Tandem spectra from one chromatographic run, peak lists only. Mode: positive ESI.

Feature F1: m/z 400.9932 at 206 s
mz: [45.9471, 59.0608, 64.9770, 65.9823, 70.9457, 76.0241, 83.9939, 85.0016, 95.8758, 98.9774, 99.0907, 101.8828, 108.0081, 109.1327, 115.0888, 127.0794, 132.9115, 133.0574, 137.0522, 159.0356, 172.1149, 175.0031, 180.9916, 185.1712, 211.1098, 232.0231, 235.0211, 243.9924, 256.9607, 258.9583, 280.9263, 296.0927, 296.9614, 302.2400, 309.8492, 336.6882]
intensity: [33, 33, 33, 33, 33, 33, 33, 33, 33, 33, 67, 33, 33, 33, 33, 33, 33, 33, 67, 100, 67, 67, 33, 67, 33, 33, 67, 33, 67, 33, 33, 33, 67, 33, 33, 33]

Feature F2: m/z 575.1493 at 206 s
mz: [175.0087, 307.0551]
intensity: [6, 100]

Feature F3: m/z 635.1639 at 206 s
mz: [51.0684, 83.0102, 87.0611, 160.7986, 164.9452, 175.0050, 235.0211, 253.0289, 266.8791, 278.8103, 288.7533, 299.7287, 307.0601, 311.0501, 313.0436, 317.0397, 333.9860, 344.9986, 361.3699, 367.0639, 379.2748, 385.0856, 443.1046, 461.0956, 470.9403, 475.0727, 477.3759, 497.6813, 520.3793, 530.9641, 552.3508, 575.1434, 575.5075, 588.6187, 621.9640, 624.4866]
intensity: [14, 14, 14, 14, 14, 14, 58, 29, 14, 14, 14, 14, 100, 29, 14, 14, 14, 14, 14, 78, 14, 14, 29, 14, 14, 14, 14, 14, 14, 14, 14, 14, 29, 14, 14, 14]

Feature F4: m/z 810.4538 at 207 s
mz: [77.9154, 83.0128, 161.8250, 167.8567, 183.0393, 235.0211, 246.7706, 256.1795, 262.2888, 266.3169, 267.8396, 268.8157, 307.6810, 312.3180, 313.0486, 316.1195, 362.2387, 370.0155, 378.2574, 435.8864, 443.0750, 444.0488, 487.2803, 489.0378, 557.8937, 565.8019, 571.7074, 582.4567, 598.5963, 625.5511, 635.1838, 635.3362, 643.5168, 699.2744, 743.6461, 810.4484]
intensity: [40, 20, 20, 20, 20, 20, 20, 20, 20, 20, 20, 20, 20, 40, 20, 20, 20, 20, 20, 20, 20, 20, 20, 20, 20, 20, 20, 20, 20, 40, 20, 20, 20, 40, 40, 100]

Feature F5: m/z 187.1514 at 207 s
mz: [42.0369, 43.0553, 46.0539, 47.0000, 54.0349, 55.0572, 56.0513, 58.9972, 59.9694, 60.9595, 68.0497, 69.0702, 71.9531, 81.0489, 83.0615, 84.0468, 85.0017, 88.0277, 90.1207, 96.0810, 98.9775, 100.0795, 101.0434, 103.0066, 106.0614, 107.0493, 111.0483, 119.0775, 123.0530, 127.9650, 142.0493, 146.8171, 152.0741, 168.8780, 170.0801, 178.9048]
intensity: [25, 50, 25, 25, 25, 50, 100, 25, 25, 50, 25, 50, 25, 50, 25, 25, 25, 50, 25, 25, 50, 25, 25, 25, 25, 25, 25, 25, 25, 25, 25, 25, 25, 25, 25, 25]

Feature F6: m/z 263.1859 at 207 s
mz: [57.0192, 98.9789, 101.0166, 101.9524, 102.9710, 104.9959, 109.1035, 109.9521, 110.0627, 114.0345, 115.0256, 131.0646, 132.1189, 133.8937, 136.0685, 137.0424, 140.1096, 143.0308, 146.0654, 147.0829, 148.1911, 149.0838, 149.8105, 162.0022, 163.7994, 164.0280, 173.0622, 176.2082, 176.8319, 178.2063, 180.9748, 191.0715, 194.0925, 222.0857, 232.0939, 245.1707]
intensity: [12, 36, 24, 12, 24, 100, 12, 12, 12, 12, 24, 12, 12, 12, 24, 12, 12, 24, 12, 24, 12, 12, 12, 12, 12, 12, 12, 12, 12, 12, 12, 24, 12, 24, 24, 49]

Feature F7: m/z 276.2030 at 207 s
mz: [46.0692, 46.9230, 54.9832, 56.8909, 86.1001, 98.0165, 98.9845, 107.1205, 110.1025, 111.0364, 114.0480, 126.8578, 132.1076, 133.0672, 136.9191, 142.0844, 143.1149, 143.9972, 145.0142, 149.9464, 150.0600, 152.0620, 153.1157, 155.0363, 156.0196, 172.7905, 184.0238, 185.9870, 190.9006, 193.8869, 201.1253, 213.1117, 215.1827, 215.9255, 216.1155, 236.8800]
intensity: [100, 33, 33, 33, 67, 67, 33, 33, 33, 33, 33, 33, 33, 33, 33, 33, 33, 33, 33, 33, 33, 33, 33, 33, 33, 33, 67, 33, 33, 33, 33, 33, 33, 33, 33, 67]

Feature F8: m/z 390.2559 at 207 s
mz: [59.0620, 71.0867, 79.8966, 104.0720, 122.0852, 137.0490, 159.0340, 171.1558, 184.0810, 214.9663]
intensity: [8, 8, 8, 11, 100, 80, 8, 8, 11, 8]

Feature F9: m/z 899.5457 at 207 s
mz: [137.0523, 227.2486, 263.0042, 293.9445, 419.3745, 421.9832, 427.1870, 428.0617, 429.1411, 438.9377, 439.1026, 456.7757, 459.9711, 464.4761, 468.3094, 476.8729, 477.3333, 480.7538, 489.4641, 489.8434, 491.4155, 491.7551, 495.1924, 497.5940, 500.5074, 504.0666, 505.0199, 506.4200, 525.6669, 528.4286, 536.1813, 541.6459, 543.0926, 545.9227, 573.5037, 688.3032]
intensity: [40, 40, 40, 40, 20, 20, 20, 20, 20, 20, 20, 20, 20, 20, 20, 40, 20, 20, 40, 20, 20, 20, 20, 20, 20, 20, 20, 20, 20, 20, 20, 20, 20, 20, 100, 40]

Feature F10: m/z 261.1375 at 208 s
mz: [55.0593, 58.9972, 60.0446, 67.0563, 79.0559, 81.0704, 83.0513, 85.0289, 86.0075, 86.9970, 88.0264, 93.0770, 95.0903, 97.0131, 98.9775, 99.9839, 101.0124, 102.0603, 102.9738, 105.0017, 111.0290, 113.0297, 120.0179, 121.0733, 127.0589, 132.0140, 137.0490, 140.1096, 141.0410, 145.1090, 155.0556, 158.0307, 158.9295, 163.0646, 181.0788, 198.1013]
intensity: [7, 7, 11, 7, 11, 11, 7, 72, 25, 7, 7, 7, 18, 18, 100, 18, 7, 7, 15, 7, 15, 7, 7, 7, 11, 77, 27, 15, 7, 7, 18, 7, 7, 7, 11, 15]

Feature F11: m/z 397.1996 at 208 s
mz: [84.0816, 129.1059, 137.0490]
intensity: [18, 65, 100]

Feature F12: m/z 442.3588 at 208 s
mz: [159.0305, 174.0453, 291.0794, 442.3539]
intensity: [47, 100, 25, 6]

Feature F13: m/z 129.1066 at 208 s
mz: [56.0502, 82.0565, 84.0854]
intensity: [13, 13, 100]

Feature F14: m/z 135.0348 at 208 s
mz: [43.9721, 45.0645, 50.9821, 52.0188, 52.9228, 55.0832, 56.0512, 56.9820, 60.9485, 61.9842, 64.9204, 70.8960, 77.0383, 78.0482, 79.0583, 82.0578, 83.0602, 83.8690, 84.0828, 86.0648, 88.8602, 88.9888, 90.9416, 91.0596, 93.0172, 95.9969, 97.9454, 103.0807, 105.0779, 106.9431, 107.0506, 115.0647, 115.9241, 116.9127, 117.0495, 120.0424]
intensity: [43, 43, 43, 43, 43, 43, 50, 43, 43, 43, 43, 43, 100, 43, 43, 43, 43, 43, 100, 43, 43, 43, 43, 50, 43, 43, 43, 43, 43, 43, 100, 50, 43, 43, 43, 43]

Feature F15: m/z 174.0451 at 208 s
mz: [43.0193, 66.0679, 67.0356, 68.0508, 69.0164, 70.0618, 70.8841, 71.0617, 74.9325, 76.9779, 94.0706, 95.0752, 103.0565, 110.0979, 112.9220, 115.0752, 118.0308, 119.8870, 121.0670, 126.9289, 127.0556, 128.1049, 128.9605, 130.0704, 130.8940, 131.0017, 132.9747, 135.1241, 137.9222, 138.0956, 138.9607, 145.0733, 146.0669, 156.0738, 157.0815, 172.0430]
intensity: [21, 21, 25, 21, 21, 25, 21, 21, 21, 21, 25, 25, 25, 25, 21, 21, 21, 21, 21, 21, 21, 25, 25, 100, 21, 21, 21, 21, 21, 21, 21, 25, 21, 25, 75, 25]

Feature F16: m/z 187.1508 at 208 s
mz: [55.0572, 56.0502, 69.0713, 70.0665, 73.1080, 81.0437, 85.0042, 85.9774, 86.9772, 88.0223, 98.9746, 102.9723, 104.0432, 107.9906, 109.0828, 113.0087, 119.1403, 123.0965, 123.8305, 124.9779, 126.9574, 133.1255, 134.9739, 135.9914, 139.1579, 141.1093, 143.0626, 144.9785, 145.9243, 146.1315, 147.8968, 154.9225, 156.1300, 159.1012, 159.9070, 170.0744]
intensity: [50, 100, 25, 21, 25, 50, 25, 25, 25, 50, 25, 25, 50, 25, 21, 25, 21, 21, 21, 21, 21, 21, 21, 21, 21, 21, 21, 25, 21, 21, 21, 21, 21, 25, 21, 50]

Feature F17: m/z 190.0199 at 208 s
mz: [41.9740, 45.0362, 55.0561, 56.0481, 76.0069, 76.8867, 81.0703, 99.0501, 106.9678, 113.0042, 118.0735, 126.1322, 129.8237, 130.0191, 130.8924, 131.0629, 134.0334, 135.1535, 137.9932, 140.0063, 143.0071, 143.9431, 144.1438, 145.0801, 146.0873, 147.9447, 148.9223, 151.1931, 153.1695, 155.0694, 155.8737, 156.0756, 156.7998, 168.0679, 172.0651, 174.1026]
intensity: [43, 50, 50, 50, 43, 43, 100, 50, 100, 50, 50, 50, 43, 43, 100, 43, 43, 43, 43, 43, 43, 43, 43, 43, 43, 43, 43, 43, 43, 43, 43, 50, 43, 50, 50, 50]

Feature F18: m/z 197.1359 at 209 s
mz: [46.0653, 110.0375, 135.0343, 152.0601]
intensity: [9, 15, 44, 100]

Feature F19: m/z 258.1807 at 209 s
mz: [54.9884, 60.0804, 69.0667, 70.0712, 85.0314, 98.9774, 99.9824, 110.0390, 135.0359, 144.1084, 152.0635, 155.0327, 172.9492]
intensity: [5, 5, 5, 5, 69, 100, 7, 5, 7, 5, 15, 5, 5]

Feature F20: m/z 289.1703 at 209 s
mz: [41.0432, 46.0672, 56.0491, 73.0792, 81.0475, 82.0298, 84.0429, 90.0405, 93.0552, 98.9760, 101.0264, 107.0884, 117.9605, 136.0635, 137.0653, 138.0708, 146.9225, 154.0683, 161.9251, 163.1255, 164.9380, 175.0161, 186.8983, 192.0205, 195.0195, 198.9030, 208.2019, 209.1520, 217.0936, 227.0938, 228.9124, 243.1545, 246.9274, 270.9327, 272.1416, 274.3136]
intensity: [7, 7, 14, 7, 7, 7, 7, 7, 7, 7, 14, 7, 7, 100, 7, 7, 7, 7, 7, 7, 7, 7, 7, 7, 6, 6, 7, 7, 7, 7, 20, 7, 7, 7, 7, 7]

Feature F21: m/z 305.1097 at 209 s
mz: [46.0663, 97.0573, 121.1645, 146.9208, 152.0635, 158.0553, 189.1259, 192.1335, 194.7860, 195.1078, 199.0536, 199.1726, 199.9866, 201.0553, 201.1908, 206.9526, 208.8371, 213.0274, 213.2716, 214.1406, 214.9661, 217.8978, 218.1385, 222.8988, 223.0373, 225.8755, 228.9124, 231.1333, 235.2021, 238.2704, 241.8633, 242.0622, 243.8738, 245.7253, 283.8618, 287.1030]
intensity: [100, 50, 50, 50, 100, 50, 50, 50, 43, 43, 43, 43, 43, 43, 43, 43, 43, 43, 50, 43, 43, 43, 43, 50, 43, 43, 43, 43, 43, 43, 43, 43, 43, 50, 50, 100]

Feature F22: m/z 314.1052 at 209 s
mz: [97.0310, 136.0651, 137.0505]
intensity: [5, 6, 100]

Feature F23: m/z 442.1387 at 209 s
mz: [137.0472, 159.0321, 174.0433, 291.0768]
intensity: [19, 39, 100, 14]

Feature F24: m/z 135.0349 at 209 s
mz: [41.0639, 42.0195, 46.9114, 49.9647, 53.0138, 56.9237, 57.9921, 63.0041, 64.0131, 65.0132, 67.0448, 67.9442, 71.0191, 73.0924, 74.0060, 74.9568, 75.0847, 75.9114, 77.0642, 78.1028, 80.0234, 81.0121, 90.0312, 91.0515, 91.9900, 97.1155, 99.8995, 104.8821, 107.0361, 109.9314, 114.1349, 117.0419, 117.8751, 119.0099, 121.9438, 123.1168]
intensity: [43, 43, 43, 43, 100, 43, 43, 43, 43, 43, 43, 43, 43, 43, 43, 43, 43, 43, 43, 43, 43, 43, 43, 43, 43, 43, 43, 43, 50, 43, 43, 43, 43, 43, 43, 43]

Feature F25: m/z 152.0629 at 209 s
mz: [43.0304, 55.0311, 82.0412, 107.0375, 110.0375, 135.0343, 152.0601]
intensity: [6, 5, 5, 5, 52, 100, 13]

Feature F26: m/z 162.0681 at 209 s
mz: [55.0290, 56.0512, 60.0837, 73.0119, 74.0253, 80.0272, 82.0450, 85.0301, 87.0113, 103.0408, 107.0419, 109.0534, 110.0360, 117.0480, 134.0758, 135.0343, 141.8750, 152.0635, 153.0425]
intensity: [4, 9, 4, 7, 4, 7, 4, 4, 4, 7, 7, 4, 44, 4, 9, 100, 4, 20, 7]

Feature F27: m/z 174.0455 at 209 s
mz: [43.0027, 53.8975, 69.0690, 70.0183, 70.9303, 71.0724, 72.0794, 88.9914, 95.0724, 110.9756, 118.0689, 118.8735, 120.0902, 124.0699, 124.8318, 128.1208, 129.1105, 130.0688, 132.0930, 132.9682, 134.0790, 136.0864, 140.0496, 140.8157, 141.0693, 143.9852, 145.0852, 147.0588, 154.1241, 154.8280, 156.0141, 156.8139, 157.0868, 158.1065, 159.1225, 160.0403]
intensity: [33, 33, 67, 33, 29, 29, 33, 33, 67, 29, 29, 29, 29, 29, 33, 33, 29, 100, 29, 33, 29, 29, 29, 29, 33, 29, 29, 29, 29, 29, 29, 29, 33, 29, 29, 29]

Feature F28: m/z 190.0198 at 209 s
mz: [58.0521, 84.0828, 101.0603, 118.0720, 120.0686, 124.8648, 128.9445, 130.9438, 132.8807, 137.1394, 142.9181, 143.9212, 145.0835, 147.0043, 148.0455, 149.0922, 152.0185, 154.0316, 155.0624, 155.1797, 157.0216, 158.0800, 158.9240, 160.7968, 161.0660, 161.9018, 162.0807, 163.0770, 163.2009, 163.9864, 164.8983, 165.2016, 165.9412, 166.8604, 169.0057, 171.8016]
intensity: [50, 100, 50, 50, 50, 50, 43, 43, 43, 43, 43, 43, 50, 50, 43, 43, 43, 43, 50, 43, 43, 43, 43, 43, 50, 43, 43, 43, 43, 43, 43, 50, 43, 43, 43, 43]

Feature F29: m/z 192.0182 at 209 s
mz: [40.9613, 43.9097, 44.0178, 45.9357, 50.9921, 53.9842, 57.0457, 58.9982, 62.9840, 76.0216, 86.8685, 122.0401, 138.1336, 142.8492, 143.0845, 143.9785, 145.0327, 145.8428, 146.0839, 146.9328, 147.0333, 149.0321, 151.0428, 152.1242, 155.0099, 155.1149, 156.0598, 158.9700, 161.0411, 162.9173, 163.1488, 164.8748, 166.1350, 172.8384, 174.1898, 175.0793]
intensity: [100, 14, 14, 14, 14, 14, 14, 14, 17, 17, 34, 17, 17, 14, 14, 14, 17, 17, 17, 14, 17, 14, 14, 14, 14, 14, 14, 14, 14, 17, 14, 14, 14, 14, 14, 17]

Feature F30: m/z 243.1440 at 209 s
mz: [41.9267, 56.0502, 71.9530, 78.0122, 84.0480, 86.0987, 98.9858, 99.9768, 100.9840, 102.9694, 132.1043, 135.0245, 136.1094, 142.0474, 154.9452, 156.0422, 158.1542, 161.0090, 163.0806, 164.0926, 164.9615, 165.1041, 165.9068, 166.1368, 168.0443, 169.1245, 172.8883, 176.8616, 178.2117, 179.1830, 179.9834, 182.8530, 183.8559, 200.9816, 207.1143, 209.0971]
intensity: [12, 12, 12, 12, 61, 100, 24, 12, 24, 24, 12, 12, 12, 12, 12, 12, 10, 10, 12, 10, 10, 10, 10, 10, 10, 10, 10, 10, 10, 10, 10, 10, 10, 12, 12, 10]

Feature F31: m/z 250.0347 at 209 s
mz: [43.0202, 44.0131, 44.9080, 51.0573, 52.0736, 59.0500, 79.0583, 81.9585, 88.0513, 98.9802, 101.0603, 110.0360, 120.0825, 122.0059, 123.1386, 133.0282, 135.0278, 136.0553, 147.0077, 152.0583, 156.1265, 160.0457, 163.0788, 165.0409, 168.0315, 170.1092, 172.0043, 172.9862, 173.1101, 174.0600, 182.8606, 186.2188, 189.0312, 190.0102, 192.2484, 208.0214]
intensity: [6, 6, 6, 6, 6, 7, 7, 7, 7, 79, 7, 7, 7, 7, 7, 7, 7, 7, 20, 33, 6, 7, 6, 6, 6, 6, 13, 7, 6, 6, 6, 6, 6, 100, 7, 20]

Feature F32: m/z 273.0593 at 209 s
mz: [46.0663, 50.9680, 56.0502, 57.0351, 61.9543, 63.8940, 66.0051, 67.9187, 76.0314, 95.0519, 98.9718, 104.0690, 110.0773, 122.0851, 140.0995, 152.0618, 152.9956, 159.0959, 172.9012, 182.0880, 185.8143, 189.1665, 190.0257, 190.9218, 193.0911, 195.1726, 196.0611, 196.9633, 198.9862, 199.9767, 209.0016, 212.9371, 214.0008, 228.8486, 230.9197, 255.0874]
intensity: [14, 14, 32, 14, 14, 14, 14, 14, 16, 16, 16, 32, 16, 100, 16, 64, 16, 16, 16, 16, 14, 16, 16, 16, 14, 14, 14, 16, 14, 14, 16, 32, 32, 16, 16, 16]

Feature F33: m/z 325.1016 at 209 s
mz: [174.0451]
intensity: [100]

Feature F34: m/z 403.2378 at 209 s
mz: [174.0451, 193.1107, 198.9803, 252.1778, 270.7130, 312.1888, 315.1807, 325.2245, 343.0331, 356.0889]
intensity: [100, 4, 9, 92, 4, 4, 4, 4, 4, 4]

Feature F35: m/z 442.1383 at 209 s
mz: [159.0321, 174.0433, 291.0792]
intensity: [49, 100, 27]

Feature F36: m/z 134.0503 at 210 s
mz: [45.9167, 46.0539, 48.9654, 50.0044, 53.9419, 56.9184, 57.0351, 58.9982, 59.9879, 61.0155, 68.0080, 72.8763, 74.0229, 76.9422, 79.0546, 80.0562, 81.9586, 86.1144, 88.9729, 89.9100, 91.0140, 93.0485, 97.9205, 102.9909, 106.8835, 109.0066, 110.1128, 112.9311, 113.0625, 116.9858, 117.9469, 120.9172, 121.0903, 122.1613, 127.1111, 128.1590]
intensity: [86, 86, 86, 86, 86, 86, 86, 86, 86, 86, 86, 86, 86, 86, 86, 86, 86, 86, 86, 86, 100, 100, 86, 86, 100, 86, 86, 86, 86, 86, 86, 86, 86, 86, 86, 86]

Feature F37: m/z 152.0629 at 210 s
mz: [43.0304, 82.0413, 107.0376, 110.0376, 135.0344, 152.0619]
intensity: [5, 5, 4, 44, 100, 10]

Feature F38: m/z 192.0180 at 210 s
mz: [40.9622, 55.0290, 80.0260, 82.0413, 107.0391, 110.0376, 135.0328, 152.0602]
intensity: [12, 7, 5, 5, 7, 70, 100, 29]

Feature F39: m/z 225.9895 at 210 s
mz: [65.9561, 74.0967, 74.9338, 75.0604, 77.0396, 79.0496, 84.0004, 92.0520, 97.0311, 101.0152, 102.0092, 102.9738, 107.0522, 112.0130, 120.0564, 124.0199, 135.0360, 147.0061, 148.1260, 149.1026, 151.9302, 152.0654, 152.8254, 153.0287, 154.1661, 155.0765, 160.0280, 161.9270, 163.0646, 166.1170, 171.9933, 183.0756, 190.0103, 199.0181, 208.0743, 224.0145]
intensity: [33, 33, 33, 33, 33, 33, 67, 33, 33, 33, 33, 100, 67, 67, 100, 33, 33, 29, 29, 29, 33, 33, 29, 29, 29, 29, 29, 29, 33, 33, 33, 33, 67, 33, 33, 33]

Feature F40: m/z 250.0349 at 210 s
mz: [54.9874, 65.9675, 98.9774, 147.0061, 152.0619, 171.9952, 190.0122, 208.0236, 250.0379]
intensity: [7, 7, 58, 14, 14, 10, 100, 14, 7]

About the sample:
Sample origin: Homo sapiens
MS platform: ABI Sciex 6600 TripleTOF
Sample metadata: genotype: YEATS7 knockdown; material: breast cancer cells; strain: MCF-7; sample source: MCF-7 cell; chromatography: Reversed phase; ACQUITY UPLC BEH Amide (100 x 2.1mm,1.7um)
Data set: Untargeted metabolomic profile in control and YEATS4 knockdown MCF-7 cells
